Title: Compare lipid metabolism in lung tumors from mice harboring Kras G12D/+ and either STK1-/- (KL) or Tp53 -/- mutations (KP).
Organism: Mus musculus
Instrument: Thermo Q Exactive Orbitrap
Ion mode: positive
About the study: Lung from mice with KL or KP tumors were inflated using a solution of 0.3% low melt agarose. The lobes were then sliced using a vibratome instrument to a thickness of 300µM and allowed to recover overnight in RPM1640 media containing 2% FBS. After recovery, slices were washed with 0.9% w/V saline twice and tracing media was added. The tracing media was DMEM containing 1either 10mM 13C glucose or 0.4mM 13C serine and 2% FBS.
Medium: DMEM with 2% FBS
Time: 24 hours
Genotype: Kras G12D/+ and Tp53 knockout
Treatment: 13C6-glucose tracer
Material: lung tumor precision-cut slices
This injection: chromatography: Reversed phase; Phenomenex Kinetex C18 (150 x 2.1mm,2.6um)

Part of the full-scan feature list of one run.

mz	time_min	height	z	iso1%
594.546	13.82	3.9e6	1	43
654.618	13.82	3.6e6	1	44
808.622	13.82	3.4e6	1	49
643.527	13.82	3.3e6	1	50
878.760	13.82	3.3e6	1	59
855.742	13.82	3.0e6	-	-
909.773	13.82	2.5e6	-	-
691.598	13.82	2.2e6	1	44
712.588	13.82	1.1e6	-	-
1226.869	13.82	9.9e5	-	-
952.805	13.83	5.1e6	-	-
667.527	13.83	2.7e6	-	-
648.556	13.83	1.6e6	-	-
805.785	13.83	1.1e6	-	-
804.648	13.83	1.0e6	-	-
733.594	13.83	8.8e5	-	-
665.582	13.84	7.7e6	1	43
645.545	13.84	6.9e6	1	42
1000.814	13.84	4.7e6	-	-
955.754	13.84	3.1e6	1	40
772.274	13.84	2.9e6	1	61
804.781	13.84	1.3e6	-	-
858.791	13.85	1.9e6	1	76
668.531	13.86	1.4e6	-	-
789.618	13.86	8.4e5	-	-
518.369	13.86	7.9e5	-	-
999.812	13.87	5.9e6	-	-
643.589	13.87	2.6e6	1	23
625.517	13.87	2.3e6	1	38
774.637	13.87	1.8e6	1	51
778.692	13.87	1.1e6	-	-
967.715	13.87	1.0e6	1	93
608.551	13.87	9.5e5	-	-
998.809	13.88	2.2e6	-	-
585.524	13.88	1.8e6	1	41
1001.816	13.88	1.6e6	-	-
835.794	13.88	1.2e6	-	-
565.519	13.88	1.1e6	1	57
600.556	13.88	8.4e5	-	-
871.690	13.88	7.5e6	-	-
954.751	13.88	4.6e6	-	-
670.577	13.88	2.6e6	1	60
568.529	13.88	1.4e6	-	-
874.700	13.88	1.4e6	-	-
970.726	13.88	1.3e6	-	-
837.547	13.88	9.2e5	-	-
951.741	13.89	4.1e6	1	67
758.606	13.89	3.9e6	1	61
929.757	13.89	2.3e6	1	68
884.836	13.89	1.5e6	1	38
806.718	13.89	1.4e6	-	-
624.555	13.89	9.9e5	-	-
828.705	13.90	7.9e6	1	33
733.558	13.90	9.5e5	-	-
623.571	13.90	8.8e5	-	-
931.843	13.91	3.5e6	1	56
883.807	13.91	2.8e6	-	-
830.664	13.91	1.6e6	1	47
942.695	13.91	1.5e6	1	60
653.552	13.91	1.2e6	-	-
885.775	13.91	8.1e5	-	-
896.711	13.92	3.6e6	-	-
953.809	13.92	1.5e6	1	39
888.823	13.92	1.5e6	-	-
646.537	13.92	1.3e6	-	-
945.705	13.92	1.1e6	-	-
810.638	13.92	1.0e6	1	56
759.573	13.92	8.3e5	-	-
789.547	13.92	8.3e5	-	-
652.551	13.93	1.3e6	-	-
813.548	13.93	1.2e6	-	-
1735.473	13.93	8.1e5	1	114
655.561	13.93	7.9e5	-	-
616.603	13.94	6.8e6	1	51
879.793	13.94	4.4e6	1	53
579.535	13.94	3.6e6	1	41
800.654	13.94	2.6e6	1	53
917.802	13.94	2.0e6	1	61
905.790	13.94	1.9e6	-	-
670.611	13.94	1.7e6	1	46
599.504	13.94	1.7e6	-	-
889.827	13.94	1.6e6	1	54
853.688	13.94	1.2e6	1	43
634.613	13.95	8.2e6	1	50
776.653	13.95	5.1e6	1	44
561.524	13.95	3.4e6	1	44
884.810	13.95	2.8e6	-	-
652.641	13.95	1.7e6	-	-
933.849	13.95	1.3e6	1	40
854.720	13.95	9.3e5	-	-
928.833	13.95	3.4e6	1	79
897.711	13.95	2.4e6	-	-
914.793	13.95	1.8e6	-	-
688.588	13.96	3.7e6	1	54
893.700	13.96	3.5e6	-	-
1730.518	13.96	1.3e6	1	118
906.793	13.96	1.1e6	-	-
761.624	13.96	8.3e5	-	-
692.655	13.97	2.4e6	1	43
853.715	13.97	1.0e6	-	-
684.650	13.97	9.3e5	-	-
885.813	13.98	3.7e6	1	66
852.684	13.98	2.4e6	-	-
578.513	13.98	2.3e6	1	39
838.768	13.99	8.8e6	1	37
834.680	13.99	6.0e6	1	52
804.721	13.99	3.9e6	1	47
836.779	13.99	1.8e6	-	-
844.711	13.99	1.7e6	1	51
799.704	13.99	1.4e6	-	-
714.603	13.99	1.4e6	-	-
846.721	13.99	1.2e6	1	70
886.783	13.99	1.2e6	-	-
808.735	13.99	1.2e6	1	52
602.513	13.99	1.2e6	1	36
915.795	13.99	1.1e6	-	-
636.648	13.99	8.6e5	-	-
632.634	14.00	5.3e6	1	40
883.833	14.00	4.6e6	-	-
970.786	14.00	4.0e6	1	58
918.694	14.00	3.9e6	1	70
650.646	14.00	2.9e6	-	-
667.598	14.00	2.6e6	-	-
921.705	14.00	2.6e6	1	68
881.801	14.00	2.5e6	-	-
882.804	14.00	2.3e6	-	-
660.629	14.00	1.7e6	1	47
760.622	14.00	1.1e6	-	-
1732.524	14.00	8.7e5	-	-
817.809	14.00	8.1e5	-	-
773.654	14.02	4.1e6	1	45
664.588	14.02	8.4e6	1	42
646.577	14.02	8.2e6	1	46
629.550	14.02	5.9e6	1	41
802.669	14.02	3.3e6	1	50
728.634	14.02	2.7e6	1	61
668.601	14.02	1.3e6	-	-
651.649	14.02	1.1e6	-	-
976.834	14.02	8.3e5	-	-
632.561	14.03	1.2e6	-	-
642.618	14.03	1.1e6	1	56
626.572	14.04	1.2e6	1	54
614.577	14.04	1.1e6	-	-
844.729	14.05	8.4e6	1	57
826.722	14.05	1.9e6	-	-
898.709	14.05	1.5e6	-	-
681.619	14.06	5.7e6	1	42
838.713	14.06	3.5e6	1	54
636.558	14.06	9.0e5	-	-
591.535	14.06	8.0e5	-	-
894.699	14.07	2.7e6	1	70
845.802	14.08	9.8e5	-	-
1630.394	14.09	8.4e6	1	96
827.740	14.09	7.9e6	-	-
825.735	14.09	6.1e6	1	56
853.655	14.09	2.0e6	-	-
899.713	14.09	1.2e6	-	-
804.766	14.10	1.3e6	-	-
839.781	14.10	1.1e6	-	-
799.669	14.10	1.0e6	1	59
828.744	14.12	4.9e6	-	-
854.658	14.12	1.3e6	-	-
843.793	14.12	1.3e6	1	56
1658.416	14.12	1.2e6	-	-
678.567	14.12	9.2e5	1	46
784.623	14.12	9.1e5	-	-
800.753	14.13	8.3e6	-	-
1656.410	14.13	2.6e6	-	-
847.735	14.13	1.8e6	-	-
805.771	14.14	1.9e6	1	62
645.599	14.15	1.0e6	-	-
863.698	14.16	4.3e6	1	61
626.627	14.16	3.1e6	1	37
608.616	14.16	2.5e6	1	50
1657.413	14.16	2.0e6	-	-
809.783	14.16	1.6e6	-	-
875.658	14.16	1.3e6	-	-
636.629	14.16	8.4e5	-	-
586.592	14.16	1.0e6	1	44
821.822	14.16	9.2e5	-	-
618.650	14.16	8.8e5	-	-
812.793	14.16	8.2e5	-	-
620.657	14.16	8.0e5	-	-
640.674	14.17	8.1e5	-	-
628.633	14.18	9.1e5	-	-
801.756	14.19	3.3e6	1	39
644.596	14.19	2.8e6	-	-
798.747	14.19	2.5e6	-	-
811.791	14.19	1.3e6	-	-
647.561	14.19	1.3e6	-	-
813.796	14.19	1.1e6	-	-
880.676	14.19	8.6e5	-	-
906.260	14.20	5.0e6	-	-
865.706	14.20	8.4e5	-	-
1270.236	14.21	1.1e6	1	91
636.656	14.22	1.6e6	-	-
823.680	14.22	1.4e6	-	-
886.859	14.22	9.9e5	-	-
890.723	14.22	4.9e6	1	70
907.260	14.22	3.7e6	1	88
